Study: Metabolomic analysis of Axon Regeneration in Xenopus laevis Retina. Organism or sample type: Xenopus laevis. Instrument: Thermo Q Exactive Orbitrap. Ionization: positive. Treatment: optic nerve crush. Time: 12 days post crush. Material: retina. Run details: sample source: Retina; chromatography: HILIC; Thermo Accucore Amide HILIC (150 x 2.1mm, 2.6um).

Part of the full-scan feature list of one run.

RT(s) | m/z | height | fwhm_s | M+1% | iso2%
145 | 527.0789 | 9.6e4 | 10 | - | -
145 | 284.3438 | 9.2e4 | 8 | - | -
145 | 368.1765 | 9.1e4 | 4 | - | -
145 | 327.3805 | 8.9e4 | 10 | - | -
145 | 403.0809 | 8.9e4 | 13 | - | -
145 | 302.2836 | 8.9e4 | 8 | - | -
145 | 319.2820 | 8.7e4 | 8 | - | -
145 | 597.1301 | 8.7e4 | 7 | - | -
145 | 416.2842 | 8.6e4 | 9 | - | -
145 | 634.4506 | 8.5e4 | 7 | - | -
145 | 796.5391 | 8.3e4 | 9 | - | -
145 | 743.4511 | 7.9e4 | 8 | - | -
145 | 391.1924 | 7.8e4 | 6 | - | -
145 | 830.5001 | 7.6e4 | 8 | - | -
155 | 101.0712 | 3.2e5 | 35 | - | -
155 | 322.2943 | 2.9e5 | 13 | 16 | -
155 | 233.1741 | 2.6e5 | 24 | - | -
155 | 347.1298 | 2.6e5 | 12 | - | -
155 | 148.0964 | 2.3e5 | 18 | - | -
155 | 217.0771 | 2.2e5 | 8 | - | -
155 | 350.1658 | 2.1e5 | 10 | 24 | -
155 | 206.1018 | 1.8e5 | 16 | - | -
155 | 434.2656 | 1.7e5 | 10 | - | -
155 | 533.3864 | 1.6e5 | 10 | - | -
155 | 215.1249 | 1.6e5 | 12 | - | -
155 | 557.1778 | 1.5e5 | 9 | - | -
155 | 130.0861 | 1.4e5 | 6 | - | -
155 | 347.3127 | 1.4e5 | 13 | - | -
155 | 295.0875 | 1.3e5 | 10 | - | -
155 | 291.2155 | 1.3e5 | 12 | - | -
155 | 228.2317 | 1.3e5 | 7 | - | -
155 | 361.1453 | 1.2e5 | 8 | - | -
155 | 200.2367 | 1.2e5 | 12 | - | -
155 | 433.2825 | 1.1e5 | 12 | - | -
155 | 190.1069 | 9.3e4 | 63 | - | -
155 | 578.9038 | 9.1e4 | 5 | - | -
155 | 252.2162 | 9.0e4 | 7 | - | -
155 | 546.3984 | 8.7e4 | 8 | - | -
155 | 300.3164 | 8.6e4 | 13 | - | -
155 | 173.0781 | 7.7e4 | 10 | - | -
156 | 305.3023 | 1.0e6 | 13 | - | -
156 | 256.1747 | 8.8e5 | 10 | 13 | -
156 | 212.1487 | 7.4e5 | 14 | 10 | -
156 | 195.1223 | 6.3e5 | 13 | - | -
156 | 144.9818 | 5.9e5 | 10 | - | -
156 | 337.1454 | 4.4e5 | 7 | 23 | -
156 | 476.3052 | 4.2e5 | 12 | 21 | -
156 | 277.0769 | 3.7e5 | 10 | - | -
156 | 284.3220 | 3.6e5 | 18 | - | -
156 | 522.3178 | 3.2e5 | 10 | 29 | 38
156 | 566.3439 | 3.0e5 | 10 | 43 | 39
156 | 146.9800 | 3.0e5 | 9 | - | -
156 | 478.2917 | 2.5e5 | 10 | - | -
156 | 654.3961 | 2.5e5 | 10 | 37 | -
156 | 284.3369 | 2.4e5 | 15 | - | -
156 | 158.1536 | 2.3e5 | 10 | - | -
156 | 387.0860 | 2.2e5 | 10 | - | -
156 | 326.2527 | 2.1e5 | 10 | - | -
156 | 428.3359 | 1.9e5 | 10 | - | -
156 | 334.3367 | 1.7e5 | 10 | - | -
156 | 119.1179 | 1.6e5 | 7 | - | -
156 | 174.1849 | 1.5e5 | 10 | - | -
156 | 462.2966 | 1.4e5 | 6 | - | -
156 | 511.0842 | 1.4e5 | 13 | - | -
156 | 602.2355 | 1.4e5 | 7 | - | -
156 | 374.3407 | 1.4e5 | 9 | - | -
156 | 371.0912 | 1.3e5 | 8 | - | -
156 | 621.4386 | 1.3e5 | 9 | - | -
156 | 199.0007 | 1.3e5 | 9 | - | -
156 | 155.1539 | 1.3e5 | 6 | - | -
156 | 167.1539 | 1.2e5 | 12 | - | -
156 | 202.1796 | 1.2e5 | 10 | - | -
156 | 203.9950 | 1.2e5 | 10 | - | -
156 | 403.1922 | 1.2e5 | 8 | - | -
156 | 742.4482 | 1.1e5 | 9 | 57 | -
156 | 297.2458 | 1.1e5 | 12 | - | -
156 | 91.0544 | 1.0e5 | 7 | - | -
156 | 338.1657 | 1.0e5 | 10 | - | -
156 | 153.1383 | 9.9e4 | 8 | - | -
156 | 331.2080 | 9.0e4 | 7 | - | -
156 | 254.1954 | 8.9e4 | 7 | - | -
156 | 214.2161 | 8.1e4 | 12 | - | -
156 | 351.3287 | 8.0e4 | 14 | - | -
156 | 323.1379 | 7.8e4 | 12 | - | -
156 | 298.3458 | 7.6e4 | 12 | - | -
157 | 132.1017 | 8.7e5 | 7 | 7 | -
157 | 263.0882 | 6.5e5 | 8 | 18 | -
157 | 79.9902 | 6.1e5 | 5 | - | -
157 | 282.3148 | 4.9e5 | 7 | 30 | -
157 | 353.1443 | 4.6e5 | 7 | 31 | -
157 | 273.1665 | 4.5e5 | 8 | 14 | -
157 | 217.1042 | 3.2e5 | 7 | - | -
157 | 610.3700 | 3.0e5 | 10 | 41 | 37
157 | 277.1132 | 2.6e5 | 8 | - | -
157 | 312.2887 | 2.5e5 | 7 | 27 | -
157 | 305.1562 | 2.4e5 | 6 | - | -
157 | 261.1301 | 2.2e5 | 7 | - | -
157 | 296.2938 | 1.9e5 | 9 | - | -
157 | 495.0891 | 1.9e5 | 9 | - | -
157 | 108.0575 | 1.8e5 | 6 | - | -
157 | 160.1328 | 1.8e5 | 6 | - | -
157 | 278.0665 | 1.7e5 | 6 | - | -
157 | 313.1976 | 1.4e5 | 6 | - | -
157 | 144.1380 | 1.4e5 | 13 | - | -
157 | 203.1750 | 1.4e5 | 7 | - | -
157 | 172.1692 | 1.3e5 | 7 | - | -
157 | 349.1822 | 1.2e5 | 6 | - | -
157 | 186.1848 | 1.1e5 | 7 | - | -
157 | 393.2082 | 1.0e5 | 8 | - | -
157 | 327.3805 | 9.7e4 | 7 | - | -
157 | 330.3145 | 9.4e4 | 7 | - | -
157 | 786.4737 | 9.1e4 | 14 | - | -
157 | 200.2004 | 8.6e4 | 8 | - | -
157 | 242.2471 | 8.5e4 | 7 | - | -
158 | 100.1123 | 7.1e5 | 34 | - | -
158 | 71.0246 | 5.8e5 | 92 | - | -
158 | 100.0871 | 4.8e5 | 10 | - | -
158 | 97.0763 | 4.3e5 | 47 | - | -
158 | 326.3772 | 2.5e5 | 10 | - | -
158 | 320.2938 | 2.2e5 | 13 | 27 | -
158 | 336.2734 | 2.1e5 | 10 | - | -
158 | 285.3271 | 1.8e5 | 9 | - | -
158 | 472.3620 | 1.6e5 | 9 | 27 | -
158 | 354.2838 | 1.3e5 | 9 | - | -
158 | 309.2456 | 1.1e5 | 12 | - | -
158 | 506.3230 | 9.5e4 | 8 | - | -
158 | 405.0521 | 9.0e4 | 8 | - | -
158 | 590.4244 | 8.3e4 | 10 | - | -
158 | 699.4251 | 8.0e4 | 13 | - | -
158 | 365.1561 | 7.9e4 | 7 | - | -
158 | 409.1823 | 7.7e4 | 5 | - | -
158 | 262.1348 | 7.7e4 | 14 | - | -
159 | 284.3197 | 1.7e5 | 12 | - | -
159 | 252.1879 | 1.3e5 | 12 | - | -
159 | 388.3925 | 9.9e4 | 8 | - | -
159 | 283.1743 | 9.1e4 | 12 | - | -
159 | 796.5389 | 8.7e4 | 21 | - | -
159 | 362.3042 | 8.5e4 | 17 | - | -
160 | 82.0422 | 1.2e5 | 130 | - | -
161 | 608.3830 | 8.7e4 | 13 | - | -
162 | 84.0578 | 7.6e5 | 35 | - | -
162 | 457.2928 | 8.1e4 | 55 | - | -
163 | 69.0453 | 1.0e6 | 6 | 4 | -
163 | 100.0395 | 2.8e5 | 127 | - | -
163 | 91.0544 | 7.7e4 | 8 | - | -
166 | 86.0241 | 1.0e5 | 219 | - | -
167 | 100.0395 | 2.8e5 | 21 | - | -
168 | 125.1072 | 1.3e6 | 5 | - | -
169 | 69.0453 | 9.8e5 | 4 | - | -
171 | 88.1125 | 7.9e5 | 6 | - | -
171 | 96.0640 | 6.3e5 | 6 | - | -
171 | 97.0763 | 3.8e5 | 6 | - | -
171 | 100.0872 | 2.8e5 | 13 | - | -
171 | 368.2882 | 1.0e5 | 20 | - | -
171 | 91.0544 | 1.0e5 | 12 | - | -
171 | 349.3285 | 1.0e5 | 7 | - | -
172 | 105.1105 | 2.2e5 | 7 | - | -
173 | 440.2665 | 1.0e5 | 130 | - | -
177 | 83.0563 | 2.4e5 | 4 | - | -
177 | 285.3271 | 1.7e5 | 14 | - | -
179 | 69.0453 | 1.2e6 | 10 | - | -
181 | 83.0594 | 4.4e5 | 8 | - | -
181 | 67.0297 | 1.5e5 | 204 | - | -
184 | 105.0425 | 1.2e6 | 6 | - | -
185 | 228.2680 | 1.1e6 | 31 | - | -
185 | 233.2007 | 7.8e5 | 14 | 14 | -
185 | 282.3148 | 7.3e5 | 4 | 19 | -
185 | 132.1017 | 6.9e5 | 4 | - | -
185 | 263.0882 | 5.9e5 | 6 | - | -
185 | 118.0863 | 5.8e5 | 4 | - | -
185 | 273.1665 | 4.9e5 | 4 | 21 | -
185 | 319.2947 | 4.9e5 | 26 | 8 | -
185 | 256.2627 | 4.6e5 | 26 | - | -
185 | 284.3221 | 4.5e5 | 17 | - | -
185 | 318.2783 | 4.3e5 | 14 | - | -
185 | 353.1444 | 4.2e5 | 10 | 25 | -
185 | 208.1175 | 4.1e5 | 87 | - | -
185 | 348.3251 | 4.0e5 | 31 | - | -
185 | 361.3646 | 4.0e5 | 27 | - | -
185 | 368.4240 | 3.9e5 | 26 | - | -
185 | 87.1002 | 3.7e5 | 13 | - | -
185 | 337.1454 | 3.5e5 | 14 | 34 | -
185 | 312.2888 | 3.5e5 | 13 | 18 | -
185 | 285.3272 | 3.3e5 | 8 | - | -
185 | 338.2599 | 3.2e5 | 14 | 21 | 36
185 | 270.2784 | 2.9e5 | 18 | 27 | -
185 | 277.1133 | 2.5e5 | 5 | - | -
185 | 296.2939 | 2.0e5 | 4 | - | -
185 | 261.1302 | 2.0e5 | 4 | 27 | -
185 | 167.1539 | 1.9e5 | 4 | - | -
185 | 374.3407 | 1.9e5 | 9 | - | -
185 | 536.3637 | 1.8e5 | 24 | - | -
185 | 305.1561 | 1.7e5 | 6 | - | -
185 | 284.3411 | 1.7e5 | 28 | - | -
185 | 91.0544 | 1.5e5 | 13 | - | -
185 | 272.2939 | 1.3e5 | 17 | - | -
185 | 203.1750 | 1.3e5 | 7 | - | -
185 | 119.1179 | 1.3e5 | 7 | - | -
185 | 302.2835 | 1.2e5 | 7 | - | -
185 | 349.1822 | 1.1e5 | 10 | - | -
